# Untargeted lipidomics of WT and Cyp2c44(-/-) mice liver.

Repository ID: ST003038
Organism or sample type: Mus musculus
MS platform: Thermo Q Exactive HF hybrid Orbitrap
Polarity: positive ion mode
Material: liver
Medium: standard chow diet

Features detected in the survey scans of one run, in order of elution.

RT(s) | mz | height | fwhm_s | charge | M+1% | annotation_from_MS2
523 | 1552.1275 | 2.1e7 | 4 | 1 | 99 |
525 | 792.5540 | 8.1e7 | 5 | 1 | 50 | PE 40:6, C45H78NO8P [M+H]+
525 | 1546.1747 | 8.0e7 | 4 | 1 | 96 |
525 | 634.5409 | 5.4e7 | 5 | 1 | 40 |
526 | 1572.1897 | 8.9e7 | 4 | 1 | 97 |
526 | 1578.1422 | 2.0e7 | 4 | 1 | 109 |
527 | 786.6018 | 1.1e9 | 5 | 1 | 49 |
528 | 684.5567 | 1.1e8 | 5 | 1 | 49 | DG 40:7, C43H70O5 [M+NH4]+
528 | 658.5410 | 5.8e7 | 5 | 1 | 45 | DG 38:6, C41H68O5 [M+NH4]+
528 | 1554.1420 | 2.2e7 | 5 | 1 | 106 |
528 | 538.5182 | 1.6e7 | 4 | 1 | 43 | Cer 34:1;O2, C34H67NO3 [M+H]+
528 | 836.6172 | 1.3e7 | 5 | 1 | 49 |
529 | 812.6172 | 5.4e8 | 5 | 1 | 52 | PC 38:3, C46H86NO8P [M+H]+
529 | 731.6070 | 5.7e7 | 5 | 1 | 46 | SM 36:1;O2, C41H83N2O6P [M+H]+
529 | 1580.1558 | 1.7e7 | 8 | 1 | 101 |
529 | 768.5552 | 2.3e8 | 5 | 1 | 48 |
529 | 824.6165 | 6.3e7 | 4 | 1 | 52 | C47H87NO8P+
529 | 1536.0965 | 3.0e7 | 5 | 1 | 93 |
530 | 774.6017 | 1.5e8 | 4 | 1 | 49 |
530 | 862.6331 | 1.0e8 | 4 | 1 | 55 |
530 | 718.5390 | 2.9e7 | 4 | 1 | 45 | C39H77NO8P+
530 | 1512.0965 | 1.9e7 | 4 | 1 | 97 |
530 | 622.5410 | 1.7e7 | 4 | 1 | 41 | DG 35:3, C38H68O5 [M+NH4]+
530 | 596.5246 | 1.4e7 | 4 | 1 | 41 | DG 33:2, C36H66O5 [M+NH4]+
531 | 748.5857 | 2.6e7 | 5 | 1 | 47 |
531 | 806.5702 | 1.0e7 | 8 | 1 | 48 | C46H81NO8P+
532 | 800.6174 | 2.7e8 | 4 | 1 | 51 |
532 | 744.5550 | 1.8e8 | 5 | 1 | 46 |
532 | 686.5725 | 1.4e8 | 5 | 1 | 49 | DG 40:6, C43H72O5 [M+NH4]+
532 | 796.6224 | 3.5e7 | 4 | 1 | 45 |
532 | 718.5754 | 2.4e7 | 4 | 1 | 45 |
532 | 771.6377 | 1.9e7 | 4 | - | - | SM 39:2;O2, C44H87N2O6P [M+H]+
532 | 1488.0959 | 1.5e7 | 4 | 1 | 81 |
533 | 660.5567 | 2.6e8 | 4 | 1 | 45 | DG 38:5, C41H70O5 [M+NH4]+
533 | 746.6054 | 1.3e8 | 4 | 1 | 48 |
533 | 864.6463 | 3.9e7 | 6 | 1 | 55 | PC 42:5, C50H90NO8P [M+H]+
533 | 733.6227 | 2.0e7 | 4 | 1 | 48 | SM 36:0;O2, C41H85N2O6P [M+H]+
534 | 634.5411 | 1.8e8 | 4 | 1 | 43 |
534 | 720.5909 | 1.3e8 | 4 | 1 | 44 | PC O-32:0, C40H82NO7P [M+H]+
534 | 770.5704 | 1.0e8 | 4 | 1 | 46 | PE 38:3, C43H80NO8P [M+H]+
534 | 782.5704 | 3.8e7 | 4 | 1 | 48 |
534 | 826.6328 | 3.7e7 | 4 | 1 | 50 |
534 | 745.6219 | 3.5e7 | 3 | - | - |
534 | 301.2159 | 1.7e7 | 3 | 1 | 22 | C20H29O2+
534 | 778.5758 | 1.4e7 | 4 | 1 | 47 |
534 | 838.6331 | 2.2e8 | 4 | 1 | 54 |
534 | 541.4606 | 1.0e8 | 4 | 1 | 39 | C36H61O3+
534 | 752.5600 | 4.9e7 | 4 | 1 | 49 |
534 | 712.5883 | 4.5e7 | 4 | 1 | 51 | C45H78NO5+
534 | 523.4500 | 4.5e7 | 4 | 1 | 40 | C36H59O2+
534 | 820.5861 | 3.6e7 | 3 | 1 | 51 | C47H83NO8P+
534 | 772.6228 | 3.4e7 | 4 | 1 | 53 |
534 | 574.4826 | 1.7e7 | 3 | - | - |
535 | 584.5247 | 7.7e7 | 4 | 1 | 39 | DG 32:1, C35H66O5 [M+NH4]+
536 | 788.6176 | 1.2e9 | 4 | 1 | 50 |
536 | 1576.2226 | 1.6e7 | 4 | 1 | 86 |
537 | 762.6019 | 1.8e8 | 5 | 1 | 46 |
537 | 339.2889 | 2.6e7 | 5 | 1 | 22 |
537 | 1229.0605 | 2.4e7 | 4 | 1 | 80 |
537 | 601.5183 | 2.0e7 | 5 | 1 | 39 | C39H70O5 [M+H-H2O]+
537 | 1255.0756 | 1.5e7 | 4 | 1 | 87 |
538 | 636.5566 | 1.4e9 | 4 | 1 | 44 | DG 36:3, C39H70O5 [M+NH4]+
538 | 610.5412 | 1.2e9 | 5 | 1 | 41 |
538 | 337.2733 | 4.6e7 | 5 | 1 | 24 |
538 | 313.2733 | 3.0e7 | 5 | 1 | 19 |
538 | 575.5028 | 2.2e7 | 6 | 1 | 50 | C37H67O4+
538 | 619.5300 | 1.7e7 | 5 | 1 | 44 |
538 | 1203.0457 | 1.4e7 | 4 | 1 | 83 |
538 | 593.5137 | 1.1e7 | 5 | 1 | 34 |
539 | 814.6328 | 3.5e8 | 6 | 1 | 52 | PC 38:2, C46H88NO8P [M+H]+
539 | 811.6696 | 1.8e8 | 5 | 1 | 53 | SM 42:3;O2, C47H91N2O6P [M+H]+
539 | 848.6537 | 2.7e7 | 5 | 1 | 55 |
540 | 785.6543 | 3.4e8 | 6 | 1 | 51 | SM 40:2;O2, C45H89N2O6P [M+H]+
540 | 796.5858 | 3.6e7 | 5 | 1 | 50 | PE 40:4, C45H82NO8P [M+H]+
541 | 759.6386 | 4.4e8 | 5 | 1 | 49 | SM 38:1;O2, C43H87N2O6P [M+H]+
541 | 746.5707 | 1.1e8 | 5 | 1 | 45 |
541 | 840.6485 | 6.7e7 | 5 | 1 | 53 |
541 | 712.5882 | 4.0e7 | 5 | 1 | 48 | DG 42:7, C45H74O5 [M+NH4]+
541 | 804.5911 | 2.3e7 | 4 | 1 | 50 | C47H83NO7P+
541 | 648.5566 | 1.3e7 | 4 | 1 | 42 |
541 | 618.5824 | 1.2e7 | 5 | 1 | 44 | Cer 40:3;O2, C40H75NO3 [M+H]+
542 | 772.5863 | 7.0e7 | 5 | 1 | 48 |
542 | 285.2210 | 5.6e7 | 5 | 1 | 22 |
542 | 850.6690 | 1.3e7 | 5 | 1 | 54 | PC O-42:5, C50H92NO7P [M+H]+
542 | 822.6381 | 9.9e6 | 5 | 1 | 51 | PC O-40:5, C48H88NO7P [M+H]+
543 | 686.5728 | 1.7e8 | 4 | 1 | 46 | DG 40:6, C43H72O5 [M+NH4]+
543 | 688.5876 | 1.7e8 | 3 | 1 | 46 |
543 | 802.6332 | 1.1e8 | 4 | 1 | 49 | PC 37:1, C45H88NO8P [M+H]+
543 | 566.5505 | 3.2e7 | 4 | 1 | 41 | Cer 36:1;O2, C36H71NO3 [M+H]+
543 | 776.6173 | 2.2e7 | 4 | 1 | 50 | PC 35:0, C43H86NO8P [M+H]+
543 | 780.5914 | 1.9e7 | 7 | - | - | C45H83NO7P+
543 | 890.6646 | 1.9e7 | 4 | 1 | 62 | PC 44:6, C52H92NO8P [M+H]+
543 | 592.5661 | 1.2e7 | 4 | 1 | 44 |
543 | 598.5404 | 4.7e7 | 4 | 1 | 41 | DG 33:1, C36H68O5 [M+NH4]+
543 | 824.6539 | 4.2e7 | 4 | 1 | 50 | PC O-40:4, C48H90NO7P [M+H]+
543 | 714.6040 | 3.6e7 | 5 | 1 | 47 |
543 | 831.6961 | 2.9e7 | 3 | 1 | 55 |
543 | 828.6481 | 2.6e7 | 5 | 1 | 49 | C47H91NO8P+
543 | 758.5707 | 2.0e7 | 16 | 1 | 49 | PC 34:2, C42H80NO8P [M+H]+
543 | 806.6063 | 1.7e7 | 5 | 1 | 55 |
544 | 799.6702 | 5.0e8 | 4 | 1 | 51 | SM 41:2;O2, C46H91N2O6P [M+H]+
544 | 624.5570 | 8.9e7 | 5 | 1 | 43 | DG 35:2, C38H70O5 [M+NH4]+
544 | 650.5727 | 4.5e7 | 4 | 1 | 48 |
545 | 541.4608 | 6.6e7 | 5 | 1 | 41 | C36H61O3+
545 | 523.4503 | 3.2e7 | 6 | 1 | 42 | C36H59O2+
545 | 558.4881 | 2.8e7 | 5 | 1 | 40 | C36H64NO3+
545 | 805.6801 | 2.3e7 | 4 | 1 | 49 |
545 | 892.6792 | 1.2e7 | 4 | 1 | 54 |
546 | 773.6548 | 5.1e8 | 4 | 1 | 49 | SM 39:1;O2, C44H89N2O6P [M+H]+
546 | 748.6231 | 5.3e7 | 3 | 1 | 48 | PC O-34:0, C42H86NO7P [M+H]+
546 | 781.5948 | 1.0e7 | 7 | 1 | 76 |
547 | 842.6646 | 4.0e7 | 5 | 1 | 53 | PC 40:2, C48H92NO8P [M+H]+
547 | 866.6647 | 2.0e7 | 5 | 1 | 62 |
547 | 606.5822 | 1.1e7 | 4 | 1 | 48 |
547 | 662.5727 | 9.3e8 | 3 | 1 | 45 | DG 38:4, C41H72O5 [M+NH4]+
547 | 816.6490 | 1.9e8 | 4 | 1 | 54 | PC 38:1, C46H90NO8P [M+H]+
547 | 341.3048 | 1.9e7 | 3 | 1 | 24 |
547 | 868.6786 | 1.6e7 | 3 | 1 | 50 | PC 42:3, C50H94NO8P [M+H]+
547 | 645.5456 | 1.4e7 | 3 | 1 | 43 | C41H73O5+
547 | 269.2263 | 1.3e7 | 4 | 1 | 23 |
547 | 664.6969 | 9.9e6 | 4 | 1 | 46 |
548 | 603.5340 | 3.6e7 | 4 | 1 | 41 | C39H72O5 [M+H-H2O]+
548 | 790.6336 | 3.0e7 | 4 | 1 | 51 |
548 | 1283.1081 | 1.6e7 | 3 | 1 | 86 |
548 | 1257.0921 | 1.0e7 | 3 | 1 | 79 |
549 | 638.5726 | 1.1e9 | 5 | 1 | 44 | DG 36:2, C39H72O5 [M+NH4]+
549 | 339.2890 | 7.6e7 | 5 | 1 | 22 |
549 | 1233.0922 | 4.6e7 | 3 | 1 | 86 |
549 | 1259.1070 | 3.2e7 | 3 | 1 | 78 | C78H148NO10+
549 | 577.5182 | 3.1e7 | 5 | 1 | 43 | C37H69O4+
549 | 621.5449 | 1.1e7 | 4 | 1 | 43 | C39H73O5+
550 | 612.5570 | 7.9e8 | 5 | 1 | 42 | DG 34:1, C37H70O5 [M+NH4]+
550 | 664.5845 | 1.6e8 | 6 | 1 | 47 |
550 | 1207.0777 | 3.2e7 | 5 | 1 | 74 |
550 | 313.2733 | 2.8e7 | 5 | 1 | 21 |
550 | 586.5403 | 1.9e7 | 4 | 1 | 43 | DG 32:0, C35H68O5 [M+NH4]+
550 | 595.5297 | 1.1e7 | 5 | 1 | 51 |
551 | 813.6854 | 1.3e9 | 5 | 1 | 53 | SM 42:2;O2, C47H93N2O6P [M+H]+
552 | 774.6031 | 1.4e7 | 6 | 1 | 48 | C43H85NO8P+
553 | 787.6703 | 1.5e9 | 6 | 1 | 51 |
553 | 1574.3273 | 3.2e7 | 4 | 1 | 97 |
554 | 646.6138 | 5.2e7 | 4 | 1 | 48 | C42H79NO3 [M+H]+
555 | 602.5865 | 1.1e7 | 4 | 1 | 47 | C40H76NO2+
555 | 620.5983 | 1.0e8 | 4 | 1 | 45 |
555 | 594.5818 | 5.2e7 | 3 | 1 | 42 |
555 | 827.7008 | 3.3e7 | 4 | 1 | 52 |
555 | 652.5881 | 3.0e7 | 4 | 1 | 47 | DG 37:2, C40H74O5 [M+NH4]+
555 | 784.6683 | 2.3e7 | 4 | 1 | 53 | HexCer 40:1;O2, C46H89NO8 [M+H]+
555 | 714.6041 | 9.8e6 | 4 | 1 | 49 | DG 42:6, C45H76O5 [M+NH4]+
556 | 626.5724 | 3.3e7 | 4 | 1 | 42 | DG 35:1, C38H72O5 [M+NH4]+
556 | 833.7113 | 2.7e7 | 4 | 1 | 51 |
557 | 776.6545 | 1.2e7 | 4 | 1 | 50 | PC O-36:0, C44H90NO7P [M+H]+
558 | 801.6858 | 1.2e9 | 4 | 1 | 52 |
559 | 744.5938 | 2.8e8 | 4 | 1 | 54 |
559 | 634.6141 | 1.1e8 | 4 | 1 | 46 | C41H79NO3 [M+H]+
559 | 727.5674 | 2.7e7 | 4 | 1 | 57 |
559 | 844.6800 | 2.3e7 | 5 | 1 | 53 | PC 40:1, C48H94NO8P [M+H]+
559 | 616.6033 | 1.2e7 | 4 | 1 | 48 | C41H78NO2+
560 | 269.2262 | 9.2e7 | 3 | 1 | 21 |
560 | 904.7614 | 1.9e7 | 4 | 1 | 62 |
560 | 690.6041 | 1.8e7 | 8 | 1 | 52 | DG 40:4, C43H76O5 [M+NH4]+
560 | 906.7757 | 1.7e7 | 4 | 1 | 53 |
560 | 870.6954 | 1.5e7 | 5 | 1 | 58 | PC 42:2, C50H96NO8P [M+H]+
560 | 798.6843 | 1.1e7 | 3 | 1 | 54 | HexCer 41:1;O2, C47H91NO8 [M+H]+
561 | 666.6040 | 2.8e8 | 4 | 1 | 46 |
561 | 640.5884 | 1.5e8 | 5 | 1 | 45 | DG 36:1, C39H74O5 [M+NH4]+
561 | 608.5976 | 7.3e7 | 4 | 1 | 45 |
561 | 692.6197 | 6.9e7 | 4 | 1 | 47 |
561 | 888.7668 | 1.3e7 | 5 | 1 | 59 |
561 | 841.7173 | 1.2e7 | 4 | 1 | 57 | SM 44:2;O2, C49H97N2O6P [M+H]+
561 | 614.5725 | 1.3e7 | 5 | 1 | 39 | DG 34:0, C37H72O5 [M+NH4]+
562 | 815.7015 | 1.4e9 | 5 | 1 | 53 |
562 | 203.9212 | 1.1e7 | 5 | 2 | 14 |
564 | 648.6296 | 6.0e8 | 5 | 1 | 47 |
564 | 630.6186 | 6.5e7 | 5 | 1 | 45 | C42H80NO2+
564 | 1296.2481 | 2.8e7 | 4 | 1 | 94 | C84H163N2O6+
565 | 1270.2329 | 3.7e7 | 4 | 1 | 90 |
565 | 812.7008 | 1.2e7 | 5 | - | - | HexCer 42:1;O2, C48H93NO8 [M+H]+
566 | 622.6144 | 5.8e8 | 4 | 1 | 44 | Cer 40:1;O2, C40H79NO3 [M+H]+
566 | 604.6028 | 7.6e7 | 4 | 1 | 43 |
566 | 1244.2177 | 3.2e7 | 4 | 1 | 89 | C80H159N2O6+
566 | 582.5822 | 1.4e7 | 4 | 1 | 41 |
567 | 829.7171 | 7.8e7 | 6 | 1 | 53 |
567 | 906.7772 | 1.5e7 | 7 | 1 | 66 |
567 | 1464.9882 | 1.5e7 | 4 | 1 | 94 |
568 | 1515.0039 | 1.9e7 | 4 | 1 | 95 |
568 | 1040.7708 | 1.5e7 | 4 | 1 | 85 |
569 | 890.7822 | 2.4e7 | 5 | 1 | 63 |
569 | 990.7556 | 1.7e7 | 3 | 1 | 71 | C65H96O6 [M+NH4]+
569 | 662.6455 | 1.5e7 | 4 | 1 | 48 | Cer 43:2;O2, C43H83NO3 [M+H]+
570 | 940.7399 | 2.9e7 | 3 | 1 | 67 | TG 58:12, C61H94O6 [M+NH4]+
570 | 1491.0026 | 1.1e7 | 4 | 1 | 97 |
570 | 636.6298 | 3.6e8 | 3 | 1 | 47 |
570 | 694.6355 | 7.8e7 | 3 | 1 | 49 | DG 40:2, C43H80O5 [M+NH4]+
570 | 618.6192 | 4.9e7 | 3 | 1 | 46 | C41H80NO2+
570 | 1440.9879 | 3.0e7 | 3 | 1 | 85 |
570 | 1272.2488 | 1.7e7 | 3 | 1 | 92 |
570 | 720.6509 | 1.1e7 | 3 | 1 | 50 | DG 42:3, C45H82O5 [M+NH4]+
571 | 1467.0034 | 7.3e7 | 6 | 1 | 89 |
571 | 668.6196 | 5.3e7 | 4 | 1 | 46 | C41H82NO5+
571 | 599.5034 | 1.3e7 | 6 | 1 | 45 |
573 | 269.2261 | 2.5e9 | 5 | 1 | 22 |
573 | 525.4657 | 1.9e7 | 4 | 1 | 38 |
573 | 1066.9521 | 1.8e7 | 5 | 1 | 82 |
573 | 213.1636 | 1.6e7 | 5 | 1 | 14 | C16H21+
573 | 201.1634 | 1.1e7 | 5 | 1 | 16 |
574 | 812.6567 | 4.7e8 | 4 | 1 | 60 |
574 | 795.6303 | 2.9e7 | 4 | 1 | 61 |
575 | 966.7555 | 3.2e7 | 7 | 1 | 68 | TG 60:13, C63H96O6 [M+NH4]+
575 | 888.7673 | 1.4e7 | 8 | 1 | 55 | C55H102NO7+
575 | 1493.0191 | 1.3e7 | 4 | 1 | 97 |
576 | 650.6455 | 3.7e8 | 4 | 1 | 47 | Cer 42:1;O2, C42H83NO3 [M+H]+
576 | 992.7707 | 1.5e8 | 4 | 1 | 72 | TG 62:14, C65H98O6 [M+NH4]+
576 | 942.7552 | 1.5e8 | 5 | 1 | 66 | TG 58:11, C61H96O6 [M+NH4]+
576 | 632.6347 | 5.2e7 | 4 | 1 | 48 | C42H82NO2+
576 | 916.7411 | 3.9e7 | 6 | 1 | 63 |
576 | 1300.2799 | 2.0e7 | 4 | 1 | 96 | C84H167N2O6+
576 | 890.7252 | 1.3e7 | 6 | 1 | 64 |
578 | 1469.0188 | 8.7e7 | 6 | 1 | 91 |
578 | 1443.0032 | 1.3e7 | 6 | 1 | 88 |
579 | 664.6608 | 2.6e7 | 6 | 1 | 50 | Cer 43:1;O2, C43H85NO3 [M+H]+
579 | 1495.0325 | 1.3e7 | 7 | 1 | 92 |
581 | 1020.8013 | 1.7e7 | 4 | 1 | 73 |
581 | 696.6510 | 1.0e7 | 4 | 1 | 47 |
581 | 866.7252 | 4.0e7 | 6 | 1 | 64 |
581 | 890.7827 | 2.9e7 | 5 | 1 | 63 |
581 | 816.7086 | 2.8e7 | 6 | 1 | 56 |
581 | 916.7975 | 1.0e7 | 8 | 1 | 72 |
581 | 840.7090 | 1.0e7 | 9 | 1 | 60 | TG 50:6, C53H90O6 [M+NH4]+
582 | 944.7704 | 6.0e8 | 5 | 1 | 66 | TG 58:10, C61H98O6 [M+NH4]+
582 | 918.7564 | 4.7e8 | 6 | 1 | 65 | TG 56:9, C59H96O6 [M+NH4]+
582 | 892.7411 | 1.8e8 | 5 | 1 | 65 |
582 | 994.7858 | 1.2e8 | 5 | 1 | 72 | TG 62:13, C65H100O6 [M+NH4]+
582 | 842.7249 | 4.3e7 | 7 | 1 | 59 | TG 50:5, C53H92O6 [M+NH4]+
582 | 790.6933 | 1.3e7 | 7 | 1 | 51 | TG 46:3, C49H88O6 [M+NH4]+
583 | 968.7702 | 1.9e8 | 8 | 1 | 68 | TG 60:12, C63H98O6 [M+NH4]+
584 | 269.2261 | 4.4e8 | 5 | 1 | 21 |
584 | 1472.0371 | 2.4e7 | 6 | 1 | 44 |
584 | 880.7399 | 1.1e7 | 8 | - | - |
585 | 868.7406 | 1.3e8 | 8 | 1 | 61 |
585 | 996.7990 | 8.4e7 | 6 | 1 | 69 |
586 | 970.7845 | 2.1e8 | 5 | 1 | 70 |
586 | 906.7563 | 6.0e7 | 4 | 1 | 66 |
586 | 932.7713 | 3.9e7 | 4 | 1 | 67 |
586 | 882.7574 | 1.9e7 | 5 | 1 | 64 | TG 53:6, C56H96O6 [M+NH4]+
586 | 856.7410 | 1.7e7 | 5 | 1 | 60 |
586 | 1022.8165 | 1.4e7 | 6 | 1 | 73 | C67H108NO6+
586 | 541.4606 | 1.4e7 | 12 | 1 | 40 | C36H61O3+
586 | 523.4502 | 1.2e7 | 13 | 1 | 44 | C36H59O2+
586 | 830.7248 | 9.8e6 | 4 | 1 | 56 | TG 49:4, C52H92O6 [M+NH4]+
587 | 892.7970 | 1.1e7 | 5 | 1 | 65 |
588 | 894.7561 | 4.4e8 | 9 | 1 | 63 |
589 | 946.7856 | 4.7e8 | 5 | 1 | 68 |
589 | 870.7564 | 4.0e8 | 7 | 1 | 61 | TG 52:5, C55H96O6 [M+NH4]+
589 | 844.7406 | 1.7e8 | 5 | 1 | 58 | TG 50:4, C53H94O6 [M+NH4]+
589 | 818.7246 | 5.3e7 | 5 | 1 | 59 |
589 | 792.7093 | 1.1e7 | 6 | 1 | 59 |
591 | 920.7718 | 1.1e9 | 5 | 1 | 66 |
593 | 999.8197 | 1.4e7 | 5 | 1 | 58 |
594 | 922.7857 | 7.9e8 | 9 | 1 | 62 |
594 | 896.7711 | 5.2e8 | 9 | 1 | 63 | TG 54:6, C57H98O6 [M+NH4]+
594 | 948.8000 | 2.4e8 | 7 | 1 | 65 |
594 | 858.7564 | 7.2e7 | 4 | 1 | 59 |
594 | 974.8158 | 5.9e7 | 5 | 1 | 64 | TG 60:9, C63H104O6 [M+NH4]+
594 | 908.7720 | 5.2e7 | 7 | 1 | 62 | TG 55:7, C58H98O6 [M+NH4]+
594 | 884.7720 | 5.1e7 | 5 | 1 | 61 |
594 | 934.7867 | 4.1e7 | 5 | 1 | 66 | TG 57:8, C60H100O6 [M+NH4]+
594 | 832.7401 | 1.9e7 | 5 | 1 | 57 | TG 49:3, C52H94O6 [M+NH4]+
596 | 898.7861 | 5.7e8 | 9 | 1 | 62 |
596 | 846.7565 | 3.0e8 | 6 | 1 | 59 | TG 50:3, C53H96O6 [M+NH4]+
597 | 872.7719 | 1.0e9 | 6 | 1 | 61 |
597 | 820.7400 | 3.3e7 | 7 | 1 | 58 | TG 48:2, C51H94O6 [M+NH4]+
599 | 911.7901 | 1.1e7 | 9 | - | - |
600 | 924.8009 | 6.7e8 | 5 | 1 | 61 |
600 | 950.8158 | 1.9e8 | 5 | 1 | 66 | TG 58:7, C61H104O6 [M+NH4]+
601 | 860.7723 | 1.7e8 | 4 | 1 | 61 | TG 51:3, C54H98O6 [M+NH4]+
601 | 886.7872 | 1.1e8 | 4 | 1 | 62 | C56H104NO6+
601 | 976.8320 | 4.0e7 | 5 | 1 | 68 | TG 60:8, C63H106O6 [M+NH4]+
601 | 834.7561 | 3.6e7 | 4 | 1 | 64 | TG 49:2, C52H96O6 [M+NH4]+
601 | 936.8022 | 2.5e7 | 4 | 1 | 65 | TG 57:7, C60H102O6 [M+NH4]+
601 | 912.8015 | 1.9e7 | 5 | 1 | 64 |
603 | 900.8016 | 6.9e8 | 5 | 1 | 60 |
604 | 874.7874 | 1.3e9 | 7 | 1 | 61 |
604 | 218.6926 | 1.1e7 | 6 | - | - |
606 | 848.7723 | 3.6e8 | 6 | 1 | 60 | TG 50:2, C53H98O6 [M+NH4]+
606 | 822.7558 | 3.4e7 | 5 | 1 | 63 | TG 48:1, C51H96O6 [M+NH4]+
607 | 952.8322 | 8.0e7 | 4 | 1 | 68 | TG 58:6, C61H106O6 [M+NH4]+
607 | 914.8179 | 3.7e7 | 4 | 1 | 67 | C58H108NO6+
607 | 978.8475 | 2.0e7 | 5 | 1 | 75 | TG 60:7, C63H108O6 [M+NH4]+
607 | 886.8600 | 1.4e7 | 5 | 1 | 60 |
607 | 714.6192 | 1.3e7 | 4 | 1 | 53 | CE 22:6, C49H76O2 [M+NH4]+
608 | 926.8179 | 2.4e8 | 5 | 1 | 65 |
608 | 862.7880 | 2.0e8 | 4 | 1 | 61 |
608 | 888.8025 | 2.0e8 | 3 | 1 | 63 |
608 | 836.7718 | 4.1e7 | 4 | 1 | 59 | TG 49:1, C52H98O6 [M+NH4]+
608 | 860.8460 | 1.1e7 | 3 | 1 | 58 |
609 | 902.8176 | 7.3e8 | 6 | 1 | 63 |
609 | 928.8314 | 2.1e8 | 4 | 1 | 63 | TG 56:4, C59H106O6 [M+NH4]+
611 | 876.8030 | 1.3e9 | 6 | 1 | 61 | TG 52:2, C55H102O6 [M+NH4]+
613 | 850.7880 | 3.8e8 | 5 | 1 | 59 |
614 | 916.8337 | 6.3e7 | 4 | 1 | 63 | TG 55:3, C58H106O6 [M+NH4]+
614 | 824.7716 | 4.0e7 | 5 | 1 | 56 |
614 | 954.8480 | 3.7e7 | 4 | 1 | 69 |
614 | 980.8632 | 1.3e7 | 5 | 1 | 64 |
614 | 942.8481 | 1.0e7 | 4 | 1 | 65 | TG 57:4, C60H108O6 [M+NH4]+
615 | 890.8186 | 2.1e8 | 4 | 1 | 61 | TG 53:2, C56H104O6 [M+NH4]+
615 | 864.8034 | 8.1e7 | 3 | 1 | 60 |
615 | 1315.2003 | 5.1e7 | 3 | 1 | 96 | C90H156NO4+
615 | 874.7878 | 2.4e7 | 11 | 1 | 58 |
615 | 888.8762 | 1.3e7 | 4 | 1 | 62 |
616 | 930.8494 | 4.4e8 | 4 | 1 | 67 |
616 | 369.3512 | 2.1e8 | 3 | 1 | 29 | C27H45+
616 | 666.6190 | 1.6e8 | 3 | 1 | 49 | CE 18:2, C45H76O2 [M+NH4]+
616 | 956.8634 | 1.0e8 | 5 | 1 | 68 | TG 58:4, C61H110O6 [M+NH4]+
616 | 1289.1850 | 4.0e7 | 3 | 1 | 96 |
616 | 640.6035 | 9.8e6 | 3 | 1 | 51 | CE 16:1, C43H74O2 [M+NH4]+
616 | 904.8345 | 8.4e8 | 5 | 1 | 64 | TG 54:2, C57H106O6 [M+NH4]+
618 | 878.8191 | 4.1e8 | 5 | 1 | 61 |
620 | 852.8035 | 5.6e7 | 4 | 1 | 57 |
620 | 944.8643 | 2.5e7 | 5 | 1 | 71 |
620 | 982.8790 | 1.1e7 | 9 | 1 | 70 | TG 60:5, C63H112O6 [M+NH4]+
620 | 918.8499 | 5.9e7 | 4 | 1 | 64 | TG 55:2, C58H108O6 [M+NH4]+
622 | 958.8799 | 1.4e8 | 5 | 1 | 69 |
622 | 892.8344 | 3.6e7 | 5 | 1 | 61 | TG 53:1, C56H106O6 [M+NH4]+
622 | 862.8245 | 3.0e7 | 4 | 1 | 63 | C55H104O5 [M+NH4]+
622 | 984.8951 | 2.9e7 | 4 | 1 | 71 | TG 60:4, C63H114O6 [M+NH4]+
622 | 932.8657 | 2.6e8 | 5 | 1 | 65 |
622 | 836.8082 | 2.3e7 | 4 | 1 | 61 | C53H102O5 [M+NH4]+
623 | 1319.2320 | 1.4e8 | 5 | 1 | 99 |
623 | 1326.2751 | 2.2e7 | 3 | 1 | 97 |
624 | 369.3512 | 4.9e8 | 5 | 1 | 30 | C27H45+
624 | 906.8505 | 1.7e8 | 4 | 1 | 61 | TG 54:1, C57H108O6 [M+NH4]+
624 | 668.6348 | 1.0e8 | 5 | 1 | 52 | CE 18:1, C45H78O2 [M+NH4]+
625 | 1293.2171 | 6.0e7 | 4 | 1 | 99 |
626 | 880.8348 | 1.9e7 | 4 | 1 | 57 | TG 52:0, C55H106O6 [M+NH4]+
626 | 202.2163 | 1.5e7 | 127 | - | - | C12H28NO+
626 | 1267.2017 | 1.4e7 | 4 | 1 | 95 |
627 | 920.8660 | 1.6e7 | 5 | 1 | 65 |
627 | 946.8804 | 1.4e7 | 5 | 1 | 66 | TG 57:2, C60H112O6 [M+NH4]+
627 | 447.3465 | 1.0e7 | 123 | - | - |
628 | 890.8563 | 1.6e7 | 5 | 1 | 64 | C57H112NO5+
629 | 960.8963 | 7.4e7 | 5 | 1 | 70 |
629 | 986.9117 | 3.5e7 | 5 | 1 | 68 | TG 60:3, C63H116O6 [M+NH4]+
629 | 864.8404 | 2.6e7 | 4 | 1 | 62 | C55H110NO5+
631 | 934.8819 | 5.7e7 | 5 | 1 | 65 |
634 | 1195.1243 | 1.6e7 | 5 | 1 | 92 |
634 | 918.8875 | 1.1e7 | 4 | 1 | 62 |
635 | 892.8717 | 1.2e7 | 5 | 1 | 64 | C57H114NO5+
636 | 988.9278 | 1.6e7 | 5 | 1 | 71 |
637 | 962.9123 | 1.5e7 | 4 | 1 | 63 | TG 58:1, C61H116O6 [M+NH4]+
640 | 1263.1852 | 2.7e7 | 5 | 1 | 98 |
642 | 1066.9527 | 7.5e7 | 5 | 1 | 80 |
647 | 1331.2482 | 1.3e7 | 4 | 1 | 103 |
653 | 758.5713 | 1.6e7 | 103 | 1 | 48 | PC 34:2, C42H80NO8P [M+H]+
654 | 806.5712 | 1.1e7 | 107 | 1 | 51 | PC 38:6, C46H80NO8P [M+H]+
657 | 1066.9524 | 3.2e7 | 5 | 1 | 81 |
702 | 237.0831 | 1.7e7 | 106 | 1 | 10 |
730 | 876.8026 | 1.2e7 | 4 | 1 | 56 |
732 | 203.2232 | 1.0e7 | 5 | 1 | 11 |
